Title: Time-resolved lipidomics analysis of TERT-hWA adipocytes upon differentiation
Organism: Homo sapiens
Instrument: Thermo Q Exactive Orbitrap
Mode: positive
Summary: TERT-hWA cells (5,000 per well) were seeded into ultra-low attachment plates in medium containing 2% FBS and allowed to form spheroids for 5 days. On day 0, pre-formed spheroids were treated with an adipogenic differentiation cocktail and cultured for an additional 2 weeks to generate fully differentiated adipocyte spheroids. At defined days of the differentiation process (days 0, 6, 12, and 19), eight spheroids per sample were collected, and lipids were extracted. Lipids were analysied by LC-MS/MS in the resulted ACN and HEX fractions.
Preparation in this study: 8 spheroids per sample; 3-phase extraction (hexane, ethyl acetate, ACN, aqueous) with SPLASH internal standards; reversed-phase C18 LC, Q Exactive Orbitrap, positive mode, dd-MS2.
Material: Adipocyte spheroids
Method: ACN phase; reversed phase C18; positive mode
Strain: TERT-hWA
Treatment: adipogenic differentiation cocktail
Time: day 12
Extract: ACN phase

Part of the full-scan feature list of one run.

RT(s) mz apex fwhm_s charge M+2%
154 376.343 7.2e4 19 - -
154 424.898 6.4e4 364 - -
154 356.389 6.3e4 16 - -
154 309.204 5.2e4 16 - -
154 410.348 4.1e4 19 - -
154 446.827 3.2e4 158 - -
154 285.064 3.2e4 121 - -
154 382.837 2.5e4 104 - -
154 293.248 2.3e4 43 - -
154 350.306 2.2e4 19 - -
154 430.854 2.2e4 96 - -
154 604.791 1.9e4 24 - -
157 540.412 8.6e4 13 - -
157 397.294 6.6e4 11 - -
157 520.341 5.5e4 21 - -
157 368.280 5.4e4 27 - -
157 340.249 4.8e4 16 - -
157 362.866 4.6e4 177 - -
157 311.221 2.8e4 19 - -
157 481.357 2.1e4 21 - -
157 271.227 1.9e4 37 - -
159 385.179 7.3e4 21 - -
159 453.167 4.2e4 16 - -
159 790.589 4.1e4 46 - -
159 366.322 3.1e4 40 - -
159 554.785 2.1e4 54 - -
162 496.385 1.3e5 11 - -
162 380.280 9.3e4 13 - -
162 352.248 5.2e4 19 - -
162 330.301 4.7e4 150 - -
162 285.243 2.9e4 72 - -
162 504.306 2.8e4 11 - -
162 376.234 2.2e4 64 - -
162 420.812 2.0e4 35 - -
165 354.301 1.4e5 13 - -
165 326.269 1.3e5 13 - -
165 331.224 1.3e5 13 - -
165 702.537 6.3e4 83 - -
165 746.563 4.4e4 59 - -
165 276.262 2.5e4 13 - -
165 308.207 2.0e4 67 - -
167 452.358 1.4e5 13 - -
167 517.389 6.3e4 8 - -
167 516.389 4.6e4 16 - -
167 311.295 2.8e4 11 - -
170 452.338 1.2e5 115 - -
170 342.301 7.1e4 131 - -
170 515.384 5.7e4 13 - -
170 299.258 4.3e4 78 - -
170 472.364 3.9e4 16 - -
170 462.147 1.8e4 35 - -
170 750.794 1.8e4 13 - -
173 508.342 3.6e4 11 - -
173 446.888 2.4e4 40 - -
173 265.180 1.9e4 21 - -
175 408.332 1.5e5 13 - -
175 418.353 4.2e4 11 - -
175 380.199 3.9e4 99 - -
175 378.839 3.6e4 187 - -
175 294.170 1.9e4 21 - -
175 288.254 1.9e4 32 - -
178 304.895 1.4e5 276 - -
178 372.882 8.8e4 252 - -
178 343.227 8.7e4 11 - -
178 378.301 5.2e4 13 - -
178 385.154 3.9e4 70 - -
178 436.364 3.7e4 35 - -
178 703.540 3.2e4 32 - -
178 364.175 3.0e4 11 - -
178 428.338 2.9e4 21 - -
178 321.241 2.9e4 35 - -
178 271.116 2.3e4 24 - -
178 550.844 2.3e4 56 - -
178 747.566 2.0e4 37 - -
180 294.192 2.5e4 67 - -
180 384.311 2.4e4 13 - -
180 432.838 2.0e4 35 - -
180 340.285 1.9e4 45 - -
183 399.359 1.3e5 11 - -
183 300.181 2.8e4 161 - -
183 264.929 2.1e4 43 - -
186 328.321 9.5e4 163 - -
186 392.337 5.7e4 32 - -
186 298.347 4.6e4 187 - -
186 504.784 2.3e4 64 - -
186 400.168 2.2e4 22 - -
186 620.776 2.1e4 88 - -
189 440.870 9.4e4 241 - -
189 418.259 9.0e4 11 - -
189 401.233 5.4e4 19 - -
189 428.374 3.8e4 46 - -
189 486.798 2.6e4 115 - -
189 350.254 2.3e4 35 - -
189 391.107 2.1e4 37 - -
191 501.264 7.3e4 16 - -
191 615.488 5.4e4 139 - -
191 432.799 3.3e4 198 - -
191 566.814 2.6e4 107 - -
191 500.786 2.5e4 43 - -
191 406.784 2.1e4 29 - -
194 376.191 1.2e5 11 - -
194 360.363 6.4e4 13 - -
194 498.828 3.8e4 246 - -
194 394.296 2.9e4 38 - -
194 261.110 2.8e4 78 - -
194 366.264 2.6e4 30 - -
194 399.178 2.1e4 43 - -
194 360.209 2.1e4 27 - -
197 571.462 8.5e4 110 - -
197 376.319 8.4e4 11 - -
197 320.280 8.3e4 11 - -
197 399.395 7.9e4 13 - -
197 348.311 6.4e4 19 - -
197 457.234 3.0e4 75 - -
197 326.254 2.1e4 86 - -
199 518.323 1.3e5 13 1 -
199 450.322 9.6e4 161 - -
199 276.119 4.8e4 529 - -
199 252.181 3.3e4 169 - -
199 268.155 2.3e4 56 - -
199 634.801 2.2e4 59 - -
199 287.155 2.2e4 48 - -
199 267.121 2.1e4 35 - -
199 604.791 1.9e4 35 - -
202 687.357 1.0e5 13 - -
202 404.301 9.8e4 11 - -
202 516.391 9.2e4 13 - -
202 609.341 7.1e4 13 - -
202 671.331 5.9e4 11 - -
202 379.362 5.1e4 94 - -
202 755.343 4.6e4 11 - -
202 659.514 4.5e4 110 - -
202 427.246 3.3e4 91 - -
202 307.857 3.2e4 155 - -
202 496.827 3.0e4 75 - -
202 314.233 3.0e4 27 - -
202 644.833 2.6e4 62 - -
202 355.282 2.3e4 48 - -
202 258.243 2.1e4 32 - -
205 550.375 1.5e5 13 - -
205 376.270 1.3e5 11 - -
205 352.321 1.1e5 16 - -
205 567.356 9.3e4 13 - -
205 527.387 8.3e4 16 - -
205 374.304 8.3e4 11 - -
205 432.369 6.0e4 19 - -
205 409.293 4.9e4 16 - -
205 544.337 4.8e4 13 - -
205 273.221 3.5e4 35 - -
205 405.264 3.5e4 80 - -
205 528.437 2.9e4 16 - -
205 313.236 2.9e4 78 - -
205 258.170 2.9e4 123 - -
205 308.207 2.8e4 21 - -
205 330.228 2.4e4 86 - -
207 486.346 1.5e5 19 - -
207 531.317 8.4e4 11 - -
207 356.316 3.6e4 30 - -
207 451.326 2.9e4 91 - -
207 430.265 2.6e4 70 - -
207 408.259 2.3e4 16 - -
207 510.816 1.9e4 38 - -
210 381.204 1.2e5 11 - -
210 311.256 1.1e5 86 - -
210 636.424 1.1e5 22 1 -
210 448.364 6.4e4 11 - -
210 453.341 3.2e4 107 - -
210 254.248 2.3e4 14 - -
213 420.333 1.5e5 16 - -
213 472.364 1.1e5 14 - -
213 330.337 8.7e4 11 - -
213 290.277 4.4e4 54 - -
213 536.166 3.7e4 174 - -
213 340.212 2.9e4 24 - -
213 323.190 2.7e4 48 - -
213 292.212 2.3e4 24 - -
213 295.152 2.0e4 22 - -
216 466.411 4.6e4 126 - -
218 637.306 1.2e5 8 - -
218 422.385 1.1e5 70 1 -
218 377.326 5.9e4 94 - -
218 295.957 3.1e4 163 - -
221 378.358 1.6e5 152 - -
221 456.230 9.1e4 145 - -
221 539.320 5.7e4 14 - -
221 273.139 2.7e4 118 - -
221 389.269 2.5e4 16 - -
224 428.338 9.1e4 11 - -
224 411.172 4.6e4 78 - -
224 269.136 2.6e4 110 - -
224 287.154 2.2e4 24 - -
224 409.315 2.1e4 24 - -
224 538.800 2.0e4 11 - -
226 285.335 2.1e4 22 - -
229 760.579 9.2e4 11 - -
229 573.850 2.7e4 16 - -
232 716.553 1.3e5 13 - -
232 614.333 7.8e4 30 - -
232 508.857 6.3e4 321 - -
232 335.256 2.0e4 24 - -
234 438.299 1.4e5 11 - -
237 524.375 1.1e5 11 - -
237 778.046 5.9e4 11 - -
237 374.839 4.8e4 356 - -
240 756.033 8.5e4 8 - -
240 384.311 8.0e4 11 - -
240 464.313 6.5e4 11 - -
240 334.295 4.6e4 99 - -
240 344.316 4.5e4 21 - -
240 510.355 4.5e4 11 - -
240 329.361 4.4e4 139 - -
240 385.873 4.0e4 342 - -
240 275.237 3.7e4 123 - -
240 560.873 3.7e4 203 - -
240 285.064 3.5e4 80 - -
240 364.176 3.4e4 54 - -
240 566.814 3.3e4 70 - -
240 514.877 3.1e4 53 - -
240 564.815 3.0e4 27 - -
240 357.204 2.9e4 24 - -
240 297.279 2.7e4 43 - -
240 550.844 2.6e4 48 - -
242 425.267 1.5e5 11 - -
242 373.238 1.4e5 8 - -
242 478.440 4.8e4 11 - -
242 576.845 4.8e4 271 - -
242 259.206 4.7e4 273 - -
242 311.295 4.2e4 54 - -
242 310.223 3.9e4 219 - -
242 442.827 3.8e4 190 - -
242 261.222 3.6e4 110 - -
242 401.411 3.4e4 59 - -
242 342.337 3.1e4 72 - -
242 284.222 2.8e4 99 - -
242 280.248 2.7e4 32 - -
242 340.932 2.6e4 37 - -
242 408.260 2.6e4 13 - -
245 447.249 1.1e5 16 - -
245 389.209 1.1e5 19 - -
245 492.885 4.6e4 235 - -
245 306.191 2.6e4 110 - -
248 650.440 1.1e5 22 - -
248 369.385 3.2e4 14 - -
250 356.353 5.2e4 225 - -
250 301.293 2.9e4 19 - -
253 390.213 3.1e4 14 - -
253 688.764 2.4e4 29 - -
256 378.335 3.3e4 70 - -
256 427.246 2.3e4 11 - -
256 391.107 2.0e4 16 - -
259 349.237 2.4e4 21 - -
261 354.337 6.2e4 13 - -
261 504.370 5.7e4 11 - -
261 399.395 5.6e4 11 - -
261 376.319 5.0e4 13 - -
261 278.269 2.8e4 67 - -
261 326.268 2.2e4 24 - -
264 371.102 9.4e4 11 - -
264 358.332 8.0e4 72 - -
264 388.255 3.2e4 112 - -
264 834.767 2.5e4 21 - -
266 352.233 2.9e4 198 - -
269 485.327 1.5e5 11 - -
269 441.301 8.5e4 13 - -
269 360.238 2.9e4 75 - -
269 332.243 2.6e4 51 - -
269 453.862 2.5e4 21 - -
269 328.285 2.5e4 35 - -
269 375.845 2.4e4 19 - -
272 391.342 5.9e4 21 - -
272 659.514 2.5e4 21 - -
274 1008.743 1.0e5 8 - -
274 470.813 3.3e4 51 - -
274 332.840 3.0e4 64 - -
274 251.164 2.7e4 29 - -
277 425.305 8.5e4 34 - -
277 418.810 3.5e4 257 - -
280 964.715 1.3e5 11 - -
280 347.316 9.3e4 16 - -
280 546.355 4.5e4 13 - -
280 394.295 3.3e4 69 - -
280 406.245 3.0e4 153 - -
280 295.152 2.9e4 24 - -
280 420.260 2.8e4 43 - -
280 341.157 2.7e4 29 - -
280 427.847 2.6e4 35 - -
280 292.212 2.6e4 32 - -
280 606.788 2.5e4 45 - -
282 392.374 1.5e5 61 1 -
282 332.916 3.0e4 53 - -
282 622.774 2.8e4 19 - -
282 336.238 2.7e4 48 - -
285 482.325 7.1e4 11 - -
288 386.327 1.0e5 19 - -
288 592.420 6.7e4 11 - -
288 379.282 6.1e4 32 - -
288 376.233 3.6e4 91 - -
290 348.347 1.6e5 45 1 -
290 303.290 1.5e5 16 - -
290 563.404 9.8e4 11 - -
290 577.745 7.1e4 11 - -
290 835.587 7.0e4 13 - -
290 389.209 6.9e4 11 - -
290 325.271 6.5e4 32 - -
290 407.333 5.2e4 96 - -
290 340.212 3.2e4 59 - -
290 328.249 2.9e4 35 - -
290 260.150 2.8e4 72 - -
290 323.190 2.7e4 27 - -
293 390.196 1.3e5 11 - -
293 363.253 1.3e5 112 1 -
293 814.076 9.8e4 11 - -
293 834.765 3.3e4 16 - -
293 299.147 2.3e4 19 - -
296 533.719 1.6e5 11 3 -
296 548.394 1.3e5 11 3 -
296 385.235 7.8e4 128 - -
296 488.374 4.6e4 75 - -
296 262.253 3.5e4 276 - -
296 450.380 3.3e4 91 - -
296 273.139 3.0e4 72 - -
296 322.295 3.0e4 51 - -
296 330.170 2.8e4 24 - -
298 791.561 1.2e5 11 2 -
298 421.293 6.9e4 11 - -
298 672.527 3.2e4 19 - -
298 299.258 2.5e4 16 - -
301 906.573 4.4e4 27 - -
301 955.497 3.3e4 29 - -
301 269.175 2.7e4 24 - -
304 504.702 9.1e4 11 - -
304 317.886 4.5e4 342 - -
304 251.128 3.4e4 96 - -
304 294.191 3.2e4 24 - -
304 564.814 2.9e4 27 - -
306 384.348 1.5e5 91 1 -
306 356.280 1.2e5 118 - -
306 489.692 9.0e4 11 - -
306 360.851 5.6e4 470 - -
306 928.506 3.8e4 29 - -
306 339.288 3.6e4 85 - -
306 325.162 3.0e4 16 - -
309 385.154 3.2e4 27 - -
312 290.867 1.5e5 452 - -
312 340.394 1.1e5 29 - -
312 752.791 3.6e4 59 - -
314 444.323 7.3e4 72 - -
314 466.330 6.4e4 11 - -
314 927.503 5.8e4 43 - -
314 698.792 5.3e4 365 - -
314 306.191 3.3e4 67 - -
314 709.825 3.0e4 32 - -
317 317.305 1.2e5 86 1 -
317 362.363 8.2e4 142 - -
317 377.269 6.1e4 115 - -
317 406.352 5.3e4 107 - -
317 399.266 3.6e4 35 - -
317 427.246 2.8e4 27 - -
320 630.805 6.7e4 317 - -
320 421.889 2.9e4 27 - -
322 399.251 5.1e4 185 - -
325 292.864 6.0e4 516 - -
325 334.186 3.8e4 24 - -
325 514.876 3.6e4 29 - -
328 413.244 5.7e4 73 - -
328 307.304 3.0e4 49 - -
328 298.347 2.8e4 33 - -
328 257.136 2.8e4 24 - -
330 552.789 5.4e4 297 - -
330 310.311 4.6e4 19 - -
330 464.394 4.3e4 49 - -
330 486.798 3.7e4 153 - -
330 327.142 3.2e4 64 - -
333 261.149 4.2e4 54 - -
333 364.306 3.9e4 46 - -
333 268.155 3.8e4 94 - -
333 408.260 3.2e4 24 - -
336 819.517 5.6e4 38 - -
336 436.383 4.5e4 35 - -
336 644.832 3.5e4 123 - -
336 330.300 3.3e4 40 - -
336 283.226 3.0e4 40 - -
339 480.426 1.2e5 14 - -
339 392.267 5.2e4 105 - -
339 391.319 4.5e4 67 - -
339 496.827 4.1e4 256 - -
339 480.389 4.1e4 72 - -
341 481.255 7.8e4 27 - -
341 798.591 7.0e4 19 - -
341 304.212 6.1e4 398 - -
341 322.223 5.6e4 832 - -
341 524.394 4.3e4 27 - -
341 357.300 3.8e4 62 - -
341 308.207 3.3e4 131 - -
341 252.181 3.3e4 96 - -
344 358.854 1.3e5 499 - -
344 436.318 1.1e5 59 - -
344 391.264 1.1e5 62 - -
344 478.353 9.2e4 62 - -
344 473.322 6.2e4 86 - -
